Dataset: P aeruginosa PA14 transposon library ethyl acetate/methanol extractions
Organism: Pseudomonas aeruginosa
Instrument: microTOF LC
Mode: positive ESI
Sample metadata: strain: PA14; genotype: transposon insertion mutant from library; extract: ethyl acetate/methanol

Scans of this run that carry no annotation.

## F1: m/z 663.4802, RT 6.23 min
m/z = 327.0861 | h = 21
m/z = 383.1396 | h = 57
m/z = 384.1572 | h = 3
m/z = 439.2024 | h = 60
m/z = 440.2074 | h = 16
m/z = 441.2155 | h = 5
m/z = 495.2658 | h = 100
m/z = 496.2659 | h = 34
m/z = 497.2707 | h = 4
m/z = 551.3271 | h = 87
m/z = 552.3355 | h = 29
m/z = 607.3906 | h = 31
m/z = 608.3917 | h = 13

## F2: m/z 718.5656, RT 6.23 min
m/z = 83.0863 | h = 6
m/z = 99.1190 | h = 4
m/z = 109.1029 | h = 13
m/z = 110.1064 | h = 4
m/z = 163.1556 | h = 4
m/z = 219.0968 | h = 5
m/z = 239.2377 | h = 10
m/z = 263.2376 | h = 4
m/z = 265.2591 | h = 22
m/z = 266.2661 | h = 5
m/z = 282.2734 | h = 12
m/z = 283.2856 | h = 7
m/z = 308.2940 | h = 20
m/z = 313.2856 | h = 6
m/z = 339.2897 | h = 5
m/z = 340.3119 | h = 4
m/z = 410.3516 | h = 4
m/z = 455.3177 | h = 4
m/z = 495.2745 | h = 5
m/z = 503.5075 | h = 4
m/z = 551.3185 | h = 6
m/z = 577.5162 | h = 100
m/z = 577.9667 | h = 3
m/z = 578.5269 | h = 31
m/z = 579.5258 | h = 8
m/z = 580.5291 | h = 6
m/z = 699.1552 | h = 6

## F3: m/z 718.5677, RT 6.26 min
m/z = 95.0831 | h = 9
m/z = 111.1187 | h = 5
m/z = 127.1523 | h = 6
m/z = 135.1219 | h = 4
m/z = 142.0318 | h = 6
m/z = 149.1335 | h = 5
m/z = 151.1446 | h = 5
m/z = 155.0167 | h = 9
m/z = 239.2425 | h = 12
m/z = 247.2518 | h = 7
m/z = 265.2478 | h = 12
m/z = 266.2661 | h = 7
m/z = 282.2934 | h = 7
m/z = 308.2940 | h = 12
m/z = 313.2708 | h = 14
m/z = 314.2791 | h = 10
m/z = 339.2980 | h = 5
m/z = 399.4244 | h = 5
m/z = 439.2026 | h = 7
m/z = 495.2604 | h = 6
m/z = 577.5155 | h = 100
m/z = 578.5212 | h = 33
m/z = 579.1299 | h = 3
m/z = 579.5234 | h = 15
m/z = 581.2579 | h = 5

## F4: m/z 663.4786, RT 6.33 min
m/z = 307.1071 | h = 4
m/z = 327.0791 | h = 12
m/z = 383.1412 | h = 28
m/z = 384.1456 | h = 7
m/z = 439.2024 | h = 65
m/z = 440.2052 | h = 20
m/z = 441.2054 | h = 4
m/z = 495.2648 | h = 100
m/z = 496.2704 | h = 27
m/z = 551.3290 | h = 81
m/z = 552.3313 | h = 24
m/z = 553.3347 | h = 4
m/z = 607.3891 | h = 31
m/z = 608.3918 | h = 14
m/z = 609.4012 | h = 4

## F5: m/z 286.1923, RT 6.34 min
m/z = 129.0714 | h = 10
m/z = 146.0634 | h = 18
m/z = 147.0832 | h = 10
m/z = 158.0712 | h = 17
m/z = 159.0699 | h = 35
m/z = 174.0550 | h = 17
m/z = 174.1430 | h = 12
m/z = 175.0647 | h = 49
m/z = 186.0559 | h = 100
m/z = 187.0669 | h = 19
m/z = 188.0761 | h = 21
m/z = 189.0741 | h = 10
m/z = 200.0745 | h = 24
m/z = 201.0717 | h = 19
m/z = 202.1173 | h = 15
m/z = 203.0881 | h = 18
m/z = 223.1443 | h = 14
m/z = 231.1655 | h = 11
m/z = 237.1149 | h = 22
m/z = 244.1547 | h = 18
m/z = 258.2256 | h = 13
m/z = 263.1552 | h = 14
m/z = 272.2063 | h = 23
m/z = 273.2054 | h = 60
m/z = 284.3060 | h = 10

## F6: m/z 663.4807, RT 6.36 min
m/z = 147.1169 | h = 3
m/z = 307.1088 | h = 3
m/z = 327.0816 | h = 12
m/z = 383.1401 | h = 32
m/z = 384.1442 | h = 9
m/z = 439.2001 | h = 48
m/z = 440.2068 | h = 16
m/z = 495.2621 | h = 100
m/z = 496.2668 | h = 31
m/z = 497.2715 | h = 5
m/z = 551.3266 | h = 73
m/z = 552.3310 | h = 20
m/z = 553.3337 | h = 4
m/z = 607.3898 | h = 31
m/z = 608.3911 | h = 11
m/z = 609.3932 | h = 5

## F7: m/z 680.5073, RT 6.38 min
m/z = 326.2092 | h = 6
m/z = 343.0920 | h = 6
m/z = 363.1649 | h = 6
m/z = 383.1320 | h = 20
m/z = 384.1458 | h = 7
m/z = 439.2071 | h = 41
m/z = 440.2087 | h = 7
m/z = 441.2088 | h = 5
m/z = 495.2609 | h = 100
m/z = 496.2663 | h = 13
m/z = 551.3253 | h = 41
m/z = 552.3308 | h = 23
m/z = 553.3345 | h = 15
m/z = 563.2194 | h = 6
m/z = 607.3943 | h = 38
m/z = 608.3967 | h = 24
m/z = 616.8064 | h = 6
m/z = 663.4424 | h = 34
m/z = 664.4690 | h = 8
m/z = 665.6881 | h = 5

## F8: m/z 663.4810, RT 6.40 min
m/z = 251.0461 | h = 4
m/z = 307.1117 | h = 4
m/z = 327.0765 | h = 11
m/z = 328.0829 | h = 3
m/z = 383.1425 | h = 28
m/z = 384.1432 | h = 8
m/z = 439.2036 | h = 49
m/z = 440.2046 | h = 15
m/z = 441.2131 | h = 3
m/z = 495.2658 | h = 100
m/z = 496.2704 | h = 33
m/z = 497.2720 | h = 4
m/z = 551.3289 | h = 80
m/z = 552.3328 | h = 25
m/z = 553.3334 | h = 6
m/z = 607.3939 | h = 26
m/z = 608.3984 | h = 11

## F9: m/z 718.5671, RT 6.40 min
m/z = 111.1152 | h = 3
m/z = 123.1168 | h = 6
m/z = 239.2366 | h = 7
m/z = 265.2514 | h = 10
m/z = 282.2816 | h = 13
m/z = 308.2976 | h = 9
m/z = 309.3026 | h = 4
m/z = 313.2732 | h = 11
m/z = 339.2878 | h = 5
m/z = 340.2787 | h = 5
m/z = 577.5192 | h = 100
m/z = 578.5189 | h = 31
m/z = 579.5328 | h = 6

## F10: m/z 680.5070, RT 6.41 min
m/z = 109.0988 | h = 9
m/z = 153.1257 | h = 8
m/z = 383.1318 | h = 46
m/z = 439.2015 | h = 51
m/z = 440.2213 | h = 17
m/z = 441.2019 | h = 10
m/z = 443.4675 | h = 6
m/z = 468.3302 | h = 12
m/z = 495.2650 | h = 100
m/z = 496.2679 | h = 33
m/z = 498.2823 | h = 9
m/z = 500.0377 | h = 7
m/z = 551.2084 | h = 4
m/z = 551.3235 | h = 68
m/z = 552.3320 | h = 25
m/z = 607.3938 | h = 66
m/z = 608.1312 | h = 7
m/z = 608.3879 | h = 20
m/z = 609.4147 | h = 18
m/z = 663.4435 | h = 21
m/z = 664.4528 | h = 32

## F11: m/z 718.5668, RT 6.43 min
m/z = 83.0865 | h = 6
m/z = 109.1050 | h = 7
m/z = 195.1823 | h = 3
m/z = 239.2364 | h = 9
m/z = 265.2580 | h = 9
m/z = 282.2761 | h = 13
m/z = 308.2948 | h = 5
m/z = 313.2791 | h = 4
m/z = 339.2870 | h = 5
m/z = 486.4633 | h = 3
m/z = 577.5198 | h = 100
m/z = 578.5224 | h = 27
m/z = 579.5356 | h = 6

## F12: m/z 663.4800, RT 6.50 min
m/z = 251.0471 | h = 4
m/z = 307.1097 | h = 5
m/z = 327.0717 | h = 10
m/z = 383.1408 | h = 28
m/z = 384.1451 | h = 7
m/z = 439.2044 | h = 61
m/z = 440.2041 | h = 20
m/z = 441.2125 | h = 4
m/z = 495.2645 | h = 100
m/z = 496.2646 | h = 28
m/z = 497.2688 | h = 4
m/z = 551.3256 | h = 75
m/z = 552.3297 | h = 34
m/z = 553.3377 | h = 5
m/z = 607.3907 | h = 31
m/z = 608.3928 | h = 15

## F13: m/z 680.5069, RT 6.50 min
m/z = 166.0879 | h = 6
m/z = 167.9991 | h = 6
m/z = 251.0450 | h = 5
m/z = 307.1227 | h = 8
m/z = 383.1401 | h = 19
m/z = 421.9113 | h = 5
m/z = 439.2050 | h = 49
m/z = 440.2097 | h = 12
m/z = 469.5181 | h = 10
m/z = 495.2645 | h = 100
m/z = 496.2670 | h = 39
m/z = 497.2916 | h = 6
m/z = 537.1781 | h = 6
m/z = 550.7610 | h = 3
m/z = 551.3221 | h = 59
m/z = 551.7728 | h = 3
m/z = 552.3221 | h = 17
m/z = 553.3266 | h = 12
m/z = 606.5616 | h = 8
m/z = 607.3844 | h = 93
m/z = 608.3885 | h = 12
m/z = 609.3890 | h = 21
m/z = 663.4633 | h = 18
m/z = 664.4673 | h = 16

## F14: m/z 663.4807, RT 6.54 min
m/z = 251.0459 | h = 3
m/z = 307.1132 | h = 5
m/z = 327.0769 | h = 14
m/z = 383.1384 | h = 32
m/z = 384.1410 | h = 6
m/z = 439.2015 | h = 51
m/z = 440.2054 | h = 14
m/z = 495.2651 | h = 100
m/z = 496.2687 | h = 29
m/z = 497.2737 | h = 7
m/z = 551.3267 | h = 78
m/z = 552.3310 | h = 22
m/z = 553.3306 | h = 3
m/z = 607.3876 | h = 25
m/z = 608.3904 | h = 11

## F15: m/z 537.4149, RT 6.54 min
m/z = 410.4023 | h = 100

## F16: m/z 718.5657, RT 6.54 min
m/z = 93.0715 | h = 7
m/z = 95.0868 | h = 5
m/z = 109.1052 | h = 6
m/z = 110.1088 | h = 8
m/z = 113.1025 | h = 6
m/z = 123.1165 | h = 10
m/z = 135.1216 | h = 8
m/z = 149.1371 | h = 8
m/z = 151.1521 | h = 7
m/z = 152.1489 | h = 7
m/z = 221.2243 | h = 6
m/z = 239.2380 | h = 5
m/z = 240.2554 | h = 8
m/z = 246.2399 | h = 7
m/z = 247.2411 | h = 7
m/z = 265.2515 | h = 14
m/z = 282.2750 | h = 11
m/z = 313.2761 | h = 9
m/z = 314.3009 | h = 6
m/z = 339.3030 | h = 8
m/z = 340.2941 | h = 7
m/z = 362.8126 | h = 8
m/z = 551.3172 | h = 12
m/z = 577.5156 | h = 100
m/z = 578.5234 | h = 36
m/z = 579.5244 | h = 13
m/z = 580.5239 | h = 8
m/z = 607.3871 | h = 12

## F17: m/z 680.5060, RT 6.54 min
m/z = 147.1047 | h = 9
m/z = 363.1647 | h = 10
m/z = 381.3273 | h = 11
m/z = 383.1342 | h = 30
m/z = 439.2020 | h = 59
m/z = 440.1976 | h = 11
m/z = 441.2132 | h = 6
m/z = 495.2659 | h = 73
m/z = 496.2675 | h = 28
m/z = 497.2613 | h = 11
m/z = 551.3293 | h = 100
m/z = 552.3354 | h = 19
m/z = 553.3441 | h = 12
m/z = 565.3389 | h = 8
m/z = 596.1805 | h = 8
m/z = 606.4808 | h = 6
m/z = 607.3844 | h = 70
m/z = 608.3915 | h = 34
m/z = 609.3804 | h = 6
m/z = 663.4638 | h = 35
m/z = 664.4534 | h = 11
m/z = 665.4739 | h = 13
m/z = 677.4982 | h = 6

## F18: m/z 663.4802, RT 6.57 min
m/z = 251.0488 | h = 5
m/z = 307.1061 | h = 3
m/z = 327.0781 | h = 10
m/z = 363.1731 | h = 4
m/z = 383.1382 | h = 37
m/z = 384.1395 | h = 11
m/z = 439.2026 | h = 53
m/z = 440.1996 | h = 16
m/z = 495.2639 | h = 100
m/z = 496.2679 | h = 44
m/z = 497.2761 | h = 6
m/z = 551.3270 | h = 79
m/z = 552.3309 | h = 19
m/z = 553.3348 | h = 6
m/z = 607.3926 | h = 35
m/z = 608.3845 | h = 13
m/z = 609.3940 | h = 5
m/z = 661.4832 | h = 4

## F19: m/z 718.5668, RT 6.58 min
m/z = 95.0870 | h = 3
m/z = 99.1190 | h = 8
m/z = 109.1054 | h = 4
m/z = 123.1238 | h = 3
m/z = 136.1388 | h = 5
m/z = 149.1319 | h = 8
m/z = 151.1524 | h = 3
m/z = 153.1257 | h = 4
m/z = 163.1436 | h = 4
m/z = 165.1770 | h = 4
m/z = 205.1915 | h = 3
m/z = 209.1769 | h = 5
m/z = 239.2326 | h = 7
m/z = 247.2416 | h = 4
m/z = 265.2574 | h = 8
m/z = 282.2768 | h = 20
m/z = 309.2969 | h = 5
m/z = 313.2740 | h = 5
m/z = 314.2869 | h = 4
m/z = 383.1406 | h = 3
m/z = 490.8301 | h = 5
m/z = 551.3287 | h = 7
m/z = 577.5175 | h = 100
m/z = 578.5204 | h = 16
m/z = 579.5309 | h = 8
m/z = 607.3928 | h = 7

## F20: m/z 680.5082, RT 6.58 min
m/z = 166.0876 | h = 9
m/z = 255.2634 | h = 5
m/z = 383.1436 | h = 16
m/z = 384.1463 | h = 5
m/z = 439.2017 | h = 46
m/z = 440.2077 | h = 9
m/z = 441.2020 | h = 5
m/z = 495.2663 | h = 100
m/z = 495.8134 | h = 5
m/z = 496.2584 | h = 23
m/z = 551.3298 | h = 94
m/z = 551.6866 | h = 5
m/z = 552.3276 | h = 26
m/z = 593.3524 | h = 7
m/z = 607.3936 | h = 56
m/z = 608.3904 | h = 28
m/z = 609.3909 | h = 13
m/z = 634.4398 | h = 6
m/z = 663.4634 | h = 22
m/z = 664.4710 | h = 17

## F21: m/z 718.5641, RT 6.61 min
m/z = 71.0869 | h = 3
m/z = 83.0866 | h = 4
m/z = 85.1030 | h = 5
m/z = 95.0944 | h = 5
m/z = 113.1030 | h = 4
m/z = 135.1222 | h = 11
m/z = 149.1300 | h = 5
m/z = 163.1496 | h = 5
m/z = 195.1688 | h = 6
m/z = 198.0604 | h = 4
m/z = 239.2375 | h = 9
m/z = 247.2458 | h = 8
m/z = 251.1969 | h = 5
m/z = 265.2555 | h = 10
m/z = 282.2787 | h = 8
m/z = 308.2879 | h = 4
m/z = 310.3261 | h = 3
m/z = 313.2859 | h = 7
m/z = 339.2906 | h = 8
m/z = 439.2023 | h = 5
m/z = 495.2616 | h = 11
m/z = 533.3740 | h = 5
m/z = 556.0745 | h = 4
m/z = 568.9393 | h = 3
m/z = 576.4899 | h = 4
m/z = 577.5208 | h = 100
m/z = 578.5224 | h = 34
m/z = 579.5422 | h = 10

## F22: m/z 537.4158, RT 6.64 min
m/z = 286.1681 | h = 43
m/z = 369.2012 | h = 100

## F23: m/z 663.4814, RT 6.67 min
m/z = 251.0500 | h = 4
m/z = 327.0777 | h = 12
m/z = 383.1440 | h = 29
m/z = 384.1416 | h = 10
m/z = 439.2016 | h = 67
m/z = 440.2058 | h = 19
m/z = 441.2085 | h = 3
m/z = 495.2658 | h = 100
m/z = 496.2697 | h = 39
m/z = 497.2813 | h = 5
m/z = 551.3297 | h = 93
m/z = 552.3336 | h = 22
m/z = 553.3445 | h = 5
m/z = 607.3925 | h = 35
m/z = 608.3948 | h = 15

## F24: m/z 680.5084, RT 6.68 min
m/z = 91.0597 | h = 8
m/z = 199.1738 | h = 7
m/z = 251.0548 | h = 10
m/z = 275.1803 | h = 5
m/z = 316.1010 | h = 5
m/z = 327.0738 | h = 8
m/z = 380.3705 | h = 8
m/z = 383.1444 | h = 24
m/z = 384.1563 | h = 6
m/z = 431.2709 | h = 5
m/z = 439.2019 | h = 49
m/z = 440.2077 | h = 22
m/z = 441.1964 | h = 13
m/z = 495.2658 | h = 87
m/z = 496.2745 | h = 24
m/z = 497.2784 | h = 9
m/z = 503.7937 | h = 5
m/z = 527.2958 | h = 6
m/z = 551.3295 | h = 100
m/z = 552.3402 | h = 23
m/z = 553.3109 | h = 6
m/z = 554.3604 | h = 7
m/z = 607.3953 | h = 77
m/z = 608.4017 | h = 34
m/z = 609.3876 | h = 17
m/z = 621.1686 | h = 5
m/z = 663.4599 | h = 26
m/z = 677.4570 | h = 8

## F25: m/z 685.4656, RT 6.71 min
m/z = 245.2116 | h = 46
m/z = 345.7901 | h = 46
m/z = 383.1356 | h = 54
m/z = 384.1389 | h = 37
m/z = 439.2635 | h = 34
m/z = 440.2084 | h = 57
m/z = 496.2615 | h = 100
m/z = 497.2835 | h = 87
m/z = 498.3011 | h = 37
m/z = 552.3327 | h = 85
m/z = 553.3441 | h = 34
m/z = 603.0814 | h = 64
m/z = 608.3937 | h = 40
m/z = 609.3789 | h = 91
m/z = 637.9294 | h = 36
m/z = 660.6344 | h = 45
m/z = 664.4736 | h = 31
m/z = 665.4525 | h = 36
m/z = 683.0005 | h = 37

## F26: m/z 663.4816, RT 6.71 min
m/z = 147.1140 | h = 4
m/z = 251.0494 | h = 4
m/z = 307.1187 | h = 4
m/z = 327.0808 | h = 8
m/z = 328.0861 | h = 3
m/z = 383.1410 | h = 36
m/z = 384.1509 | h = 6
m/z = 439.2045 | h = 52
m/z = 440.2050 | h = 22
m/z = 495.2663 | h = 100
m/z = 496.2709 | h = 32
m/z = 497.2756 | h = 7
m/z = 551.3295 | h = 75
m/z = 552.3345 | h = 26
m/z = 553.3359 | h = 5
m/z = 607.3922 | h = 38
m/z = 608.3934 | h = 12

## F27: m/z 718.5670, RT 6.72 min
m/z = 71.0868 | h = 6
m/z = 85.1028 | h = 6
m/z = 156.0183 | h = 5
m/z = 167.1409 | h = 6
m/z = 175.0947 | h = 4
m/z = 185.1192 | h = 6
m/z = 239.2357 | h = 9
m/z = 247.2520 | h = 9
m/z = 265.2480 | h = 6
m/z = 266.2560 | h = 5
m/z = 282.2800 | h = 11
m/z = 283.2859 | h = 9
m/z = 308.3078 | h = 9
m/z = 313.2755 | h = 5
m/z = 314.2906 | h = 5
m/z = 321.2786 | h = 4
m/z = 339.2982 | h = 7
m/z = 340.2976 | h = 5
m/z = 439.2307 | h = 4
m/z = 495.2675 | h = 8
m/z = 575.5100 | h = 9
m/z = 577.5199 | h = 100
m/z = 578.5177 | h = 43
m/z = 579.5248 | h = 9
m/z = 580.5211 | h = 7
m/z = 607.3864 | h = 6
m/z = 631.0416 | h = 4
m/z = 716.4697 | h = 4

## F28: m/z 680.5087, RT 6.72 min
m/z = 363.1660 | h = 8
m/z = 383.1407 | h = 28
m/z = 383.3103 | h = 4
m/z = 384.1469 | h = 4
m/z = 439.2014 | h = 59
m/z = 440.2148 | h = 14
m/z = 440.9617 | h = 5
m/z = 441.2191 | h = 5
m/z = 495.2626 | h = 100
m/z = 496.2633 | h = 27
m/z = 497.2712 | h = 4
m/z = 515.8256 | h = 5
m/z = 551.3282 | h = 83
m/z = 552.0593 | h = 3
m/z = 552.3232 | h = 22
m/z = 553.3307 | h = 3
m/z = 573.2949 | h = 8
m/z = 607.3871 | h = 74
m/z = 608.3776 | h = 9
m/z = 609.4039 | h = 9
m/z = 663.4526 | h = 36
m/z = 664.4506 | h = 15
m/z = 665.4269 | h = 5
m/z = 678.4534 | h = 5

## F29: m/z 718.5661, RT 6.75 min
m/z = 95.0873 | h = 10
m/z = 108.0895 | h = 6
m/z = 109.1025 | h = 4
m/z = 122.1079 | h = 6
m/z = 151.1497 | h = 5
m/z = 153.1340 | h = 5
m/z = 163.1440 | h = 6
m/z = 191.1693 | h = 6
m/z = 210.8550 | h = 5
m/z = 222.2314 | h = 4
m/z = 239.2483 | h = 7
m/z = 265.2509 | h = 9
m/z = 266.2328 | h = 7
m/z = 282.2820 | h = 7
m/z = 308.2970 | h = 5
m/z = 313.2862 | h = 10
m/z = 339.2671 | h = 4
m/z = 419.2541 | h = 5
m/z = 420.2506 | h = 5
m/z = 450.4357 | h = 5
m/z = 495.2704 | h = 7
m/z = 577.5201 | h = 100
m/z = 578.5178 | h = 37
m/z = 579.5321 | h = 4
m/z = 580.5276 | h = 6
m/z = 607.3969 | h = 5
m/z = 608.3899 | h = 5
m/z = 663.4755 | h = 5

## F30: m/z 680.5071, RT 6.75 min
m/z = 274.2829 | h = 6
m/z = 325.2673 | h = 5
m/z = 327.1100 | h = 5
m/z = 363.1676 | h = 5
m/z = 383.1458 | h = 12
m/z = 384.1429 | h = 3
m/z = 385.9630 | h = 7
m/z = 402.3607 | h = 5
m/z = 438.9435 | h = 3
m/z = 439.2010 | h = 43
m/z = 440.2050 | h = 16
m/z = 494.6943 | h = 4
m/z = 495.2658 | h = 100
m/z = 496.2734 | h = 19
m/z = 497.2551 | h = 7
m/z = 551.3320 | h = 87
m/z = 552.0755 | h = 4
m/z = 552.3378 | h = 17
m/z = 553.3296 | h = 11
m/z = 575.5108 | h = 3
m/z = 607.3921 | h = 58
m/z = 608.3967 | h = 19
m/z = 609.3849 | h = 5
m/z = 663.4552 | h = 19
m/z = 664.4527 | h = 7
m/z = 665.4678 | h = 4
